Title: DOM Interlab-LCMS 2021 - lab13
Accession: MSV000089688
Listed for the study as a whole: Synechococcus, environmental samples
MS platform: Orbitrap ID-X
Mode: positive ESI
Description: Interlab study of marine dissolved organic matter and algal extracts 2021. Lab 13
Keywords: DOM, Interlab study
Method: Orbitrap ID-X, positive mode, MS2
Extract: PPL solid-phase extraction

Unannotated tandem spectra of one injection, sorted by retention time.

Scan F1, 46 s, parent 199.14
high, over 25% | 74.17 91.07 102.12 107.10 125.13 130.15
mid, 5 to 25% | 57.02 79.08 84.09 85.11 89.08 93.16 97.10 98.09 100.17 107.11 112.12 114.10 116.12 130.11 134.15 135.13 139.21 140.10 146.84 146.85 146.86 153.18 158.13 158.16 158.17 158.31 167.24 173.55 199.30 199.38

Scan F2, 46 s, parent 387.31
high, over 25% | 91.07 205.16 319.25
mid, 5 to 25% | 165.08 206.16 251.18 273.21 279.18 320.26 387.62
low, up to 5% | 81.03 173.54 269.23

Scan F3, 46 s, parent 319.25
high, over 25% | 91.07 165.08 205.16
mid, 5 to 25% | 81.03 173.55 251.18 319.47 319.54
low, up to 5% | 173.54 183.07 206.16 251.17 251.20 269.23 279.18 319.43 319.51

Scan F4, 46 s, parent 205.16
high, over 25% | 91.07 146.17 164.20
mid, 5 to 25% | 118.15 125.19 128.15 136.18 159.22 165.08 169.21 173.54 177.25 187.24 187.29 205.32
low, up to 5% | 83.14 100.12 111.17 128.20 141.19 149.17

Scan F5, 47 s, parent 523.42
high, over 25% | 81.03 91.07 165.08 173.54 205.16 273.21
mid, 5 to 25% | 83.03 97.02 135.14 159.12 165.09 173.55 217.14 221.15 223.10 267.31 274.22 279.18 281.17 289.21 319.25 320.26 329.15 337.19 338.20 339.19 341.27 347.23 387.31 523.69 523.73
low, up to 5% | 80.90 283.45 303.04 397.21 509.34

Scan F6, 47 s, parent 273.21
high, over 25% | 91.07
mid, 5 to 25% | 81.03 165.08 205.16 273.44
low, up to 5% | 97.02 146.17 173.54 209.16 227.15 232.25 250.23 273.40

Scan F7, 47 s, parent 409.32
high, over 25% | 81.03 165.08 223.10
mid, 5 to 25% | 83.03 91.07 97.02 99.02 173.54 225.10 233.14 281.12 283.12 363.38 409.54
low, up to 5% | 159.12 167.08 205.16 223.16 225.09 253.14 273.21 281.18 291.16 293.08 293.15 311.07 341.13

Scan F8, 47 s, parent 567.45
high, over 25% | 81.03 83.03 255.08 257.07
mid, 5 to 25% | 97.02 146.85 146.87 165.08 173.54 197.06 199.06 207.10 209.10 217.14 223.10 225.10 267.11 293.07 325.13 335.43 363.39 383.14 509.60
low, up to 5% | 83.02 115.11 126.78 138.30 139.04 146.84 146.89 215.43 277.36 339.88 373.11 519.85 531.68

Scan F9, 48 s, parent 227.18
high, over 25% | 85.04 91.07 162.17 167.08 173.54
mid, 5 to 25% | 53.08 57.09 72.80 73.10 81.03 82.11 83.03 85.11 86.38 93.16 103.07 107.19 110.18 111.15 111.85 112.48 116.12 129.58 146.17 149.24 150.89 159.12 163.17 167.09 167.27 168.02 169.15 173.55 186.26 204.40 227.33

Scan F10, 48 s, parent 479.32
high, over 25% | 81.03 363.39
mid, 5 to 25% | 83.03 165.08 173.54 353.19 364.40
low, up to 5% | 181.07 197.06 199.06 244.32 255.08 257.07 363.37

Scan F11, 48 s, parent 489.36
high, over 25% | 81.03 197.06 255.08 257.08
mid, 5 to 25% | 83.03 139.04 141.04 165.08 199.06 315.09 363.39
low, up to 5% | 97.02 146.85 173.54 223.10 311.07 353.19 373.11

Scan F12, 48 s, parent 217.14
high, over 25% | 81.03 217.28
mid, 5 to 25% | 58.12 82.11 83.03 91.07 125.06 173.54 199.17 217.32 217.33
low, up to 5% | 55.11 69.14 81.15 93.16 97.20 101.16 122.14 125.22 135.02 139.25 152.09 153.05 155.22 166.19 176.12 194.15 202.30 217.19 217.20 217.35

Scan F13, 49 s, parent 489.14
high, over 25% | 81.03 197.06 255.08 257.08
mid, 5 to 25% | 83.03 139.04 141.04 165.08 173.54 199.06 327.58 363.39
low, up to 5% | 162.70 181.07 295.33 313.36 315.09 328.58 431.59

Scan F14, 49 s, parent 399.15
high, over 25% | 165.08 223.10
mid, 5 to 25% | 81.03 83.03 165.09 225.10 245.11 281.12 283.12
low, up to 5% | 71.16 97.02 111.15 129.18 146.84 146.85 157.11 167.08 167.09 173.54 215.13 221.12 223.24 247.11 255.45 283.32 339.13 341.13 363.38 399.49

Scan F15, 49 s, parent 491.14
high, over 25% | 81.03 165.08 307.16
mid, 5 to 25% | 81.62 83.03 92.15 105.10 109.25 111.13 125.43 132.13 133.22 136.24 139.04 141.04 146.84 146.85 146.86 157.11 167.50 173.54 181.07 197.06 198.41 199.06 223.10 255.08 257.08 259.07 267.79 299.18 331.19 348.11 363.39 433.57 433.61

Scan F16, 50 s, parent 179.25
high, over 25% | 75.12 117.17 179.28
mid, 5 to 25% | 55.11 57.09 63.09 85.11 99.14 122.19 136.22 161.26 179.24 179.25 179.26 179.30
low, up to 5% | 61.09 71.08 71.12 89.11 115.09 121.21 137.23 138.14 138.17 146.85 146.86 161.21

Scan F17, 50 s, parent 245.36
high, over 25% | 186.28 245.36
mid, 5 to 25% | 72.15 137.21 209.30 230.32
low, up to 5% | 150.23 151.24 163.25 168.26 170.25 184.27 197.29 199.30 227.33 245.39

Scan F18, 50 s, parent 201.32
high, over 25% | 186.28 201.32
mid, 5 to 25% | 81.15 102.19 132.11 137.21 150.23
low, up to 5% | 57.09 62.12 95.18 99.08 116.09 123.20 123.24 138.22 150.13 155.24 156.13 160.13 165.27 168.26 201.35

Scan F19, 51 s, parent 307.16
high, over 25% | 289.43 307.45
mid, 5 to 25% | 110.17 134.19 135.18 152.22 157.11 165.08 193.29 194.27 212.30 235.34 253.37 271.40 275.40 290.41 307.39 307.43 307.47
low, up to 5% | 85.11 181.23

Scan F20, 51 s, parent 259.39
high, over 25% | 184.27 244.35 259.39
mid, 5 to 25% | 185.28 213.30 223.33
low, up to 5% | 151.24 163.25 166.24 170.25 199.31 208.29 211.32 212.29 214.31 241.36

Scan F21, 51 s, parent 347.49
high, over 25% | 347.49
mid, 5 to 25% | 211.32 255.35 288.42 314.42
low, up to 5% | 186.28 229.35 238.33 244.35 257.37 269.38 270.39 279.37 282.36 317.45 332.45

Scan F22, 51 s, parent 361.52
high, over 25% | 269.38 361.52
mid, 5 to 25% | 268.37 296.39 328.45 346.48
low, up to 5% | 184.27 213.30 244.35 255.35 270.38 287.41 293.40 297.40 315.43 331.48

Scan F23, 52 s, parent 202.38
high, over 25% | 102.19 202.38
mid, 5 to 25% | 62.12 85.15
low, up to 5% | 57.13 81.15 84.16 123.24 146.26 202.31

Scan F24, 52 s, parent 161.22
high, over 25% | 61.07 71.12 99.14 161.22
low, up to 5% | 69.10

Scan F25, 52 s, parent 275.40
high, over 25% | 275.40
mid, 5 to 25% | 200.28 229.31 260.36
low, up to 5% | 112.15 124.16 136.17 139.15 140.17 140.21 151.20 152.18 152.21 154.20 166.21 167.25 184.24 201.29 208.27 211.28 212.27 212.29 213.30 227.33 228.30 239.34 257.32 275.35 275.43

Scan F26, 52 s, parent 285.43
high, over 25% | 285.43
mid, 5 to 25% | 197.29 224.34 225.35 226.36 239.34 239.38 252.36 270.39
low, up to 5% | 138.19 178.26 193.29 195.31 244.32 253.37 285.39

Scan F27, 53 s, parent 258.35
high, over 25% | 184.27 213.30 244.35 258.35
mid, 5 to 25% | 104.21 151.24 163.25 173.54 185.28 199.30 212.29 217.28 223.33 241.36 258.39 258.40
low, up to 5% | 62.01 65.09 236.03

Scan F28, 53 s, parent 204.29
high, over 25% | 84.13 126.18 138.19 144.21
mid, 5 to 25% | 60.10 69.10 85.11 96.14 97.12 98.16 109.14 168.23 186.26 204.29 204.30 204.33 204.34
low, up to 5% | 61.09 71.12 80.13 81.11 127.16 145.19 204.36

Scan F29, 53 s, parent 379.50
high, over 25% | 232.31 250.33 379.50
mid, 5 to 25% | 126.18 138.19 379.53 379.58
low, up to 5% | 71.16 85.11 97.12 98.16 105.14 127.17 135.18 146.85 146.86 168.23 170.25 186.26 203.25 204.29 217.28 232.29 379.56 379.61

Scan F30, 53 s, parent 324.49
high, over 25% | 130.22 292.43 306.46 324.49
mid, 5 to 25% | 74.13 85.11 87.13 88.16 97.12 116.19 118.20 127.16 144.24 145.19 146.23 160.26 274.40 288.43 324.47 324.50
low, up to 5% | 69.10 81.11 109.14 115.15 139.18 169.22

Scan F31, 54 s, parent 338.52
high, over 25% | 160.26 174.28 338.50 338.52
mid, 5 to 25% | 69.10 74.13 85.11 88.16 98.16 118.20 132.23 142.23 144.24 173.54 192.31 306.46 320.49 338.48
low, up to 5% | 81.11 97.12 127.16 279.32

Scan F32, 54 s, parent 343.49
high, over 25% | 343.49
mid, 5 to 25% | 85.11 255.35 282.40 283.41 297.40 297.44 310.42 328.45
low, up to 5% | 61.09 69.10 73.10 75.12 87.13 91.13 97.12 115.15 127.16 133.18 138.19 145.19 146.85 163.22 253.37 284.42 311.43

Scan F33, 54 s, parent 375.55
high, over 25% | 375.55
mid, 5 to 25% | 310.42 316.44 331.48 375.51
low, up to 5% | 85.11 97.12 127.16 138.19 145.19 173.54 244.35 245.36 256.36 257.37 283.41 311.43 315.43 342.48 360.51 375.46

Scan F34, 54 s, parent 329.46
high, over 25% | 329.46
mid, 5 to 25% | 99.08 197.29 268.37 283.37 283.41
low, up to 5% | 73.10 85.11 95.89 97.12 115.15 127.16 145.19 173.54 209.09 225.35 237.32 239.34 241.32 247.11 265.14 269.38 270.39 279.37 283.16 296.39 314.42 329.51

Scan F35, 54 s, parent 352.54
high, over 25% | 174.29 352.52 352.55
mid, 5 to 25% | 60.14 69.10 74.13 83.13 85.11 87.13 88.16 97.12 98.16 99.14 111.15 115.15 116.19 127.16 132.23 155.19 160.26 334.52 352.49
low, up to 5% | 73.10 123.17 139.18 146.85 169.22 179.21

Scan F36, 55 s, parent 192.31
high, over 25% | 74.13 118.20 128.15 160.26 192.29 192.31 192.33
mid, 5 to 25% | 59.11 69.02 84.13 86.15 87.08 88.16 98.16 100.12 100.18 102.16 105.11 118.15 119.17 142.23 146.17 151.19 174.29
low, up to 5% | 85.11 170.12

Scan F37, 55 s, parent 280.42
high, over 25% | 248.36 262.39 280.37 280.40 280.42 280.43 280.47
mid, 5 to 25% | 69.10 74.13 81.11 85.11 111.15 118.08 126.18 134.19 135.18 152.22 155.19 169.22 173.54 194.12 202.25 212.30 219.27 220.28 230.33 244.36

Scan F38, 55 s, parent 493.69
high, over 25% | 493.69
mid, 5 to 25% | 258.35 347.49 361.52
low, up to 5% | 80.19 85.11 122.99 125.10 126.18 135.85 138.19 146.84 146.85 146.86 149.77 168.23 173.54 173.55 178.78 204.81 252.68 253.04 289.43 333.46 348.49 372.89 437.55 489.67 493.54 493.65 493.73

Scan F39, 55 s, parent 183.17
high, over 25% | 114.08 132.11
mid, 5 to 25% | 57.00 73.01 91.04 119.09 123.20 142.10 155.14 160.13
low, up to 5% | 59.99 81.15 95.18 109.17 119.06 142.12 183.17 183.28 183.29

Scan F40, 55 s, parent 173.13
high, over 25% | 90.99 99.08 114.08 132.06 132.11 150.09
mid, 5 to 25% | 55.11 55.99 67.12 71.03 73.01 79.13 81.15 85.15 91.04 95.14 97.06 97.12 109.02 109.21 111.15 113.17 115.09 122.14 127.05 150.13 155.14 173.17 173.23 173.25 173.26
low, up to 5% | 71.12 99.16 113.14 127.20 150.11
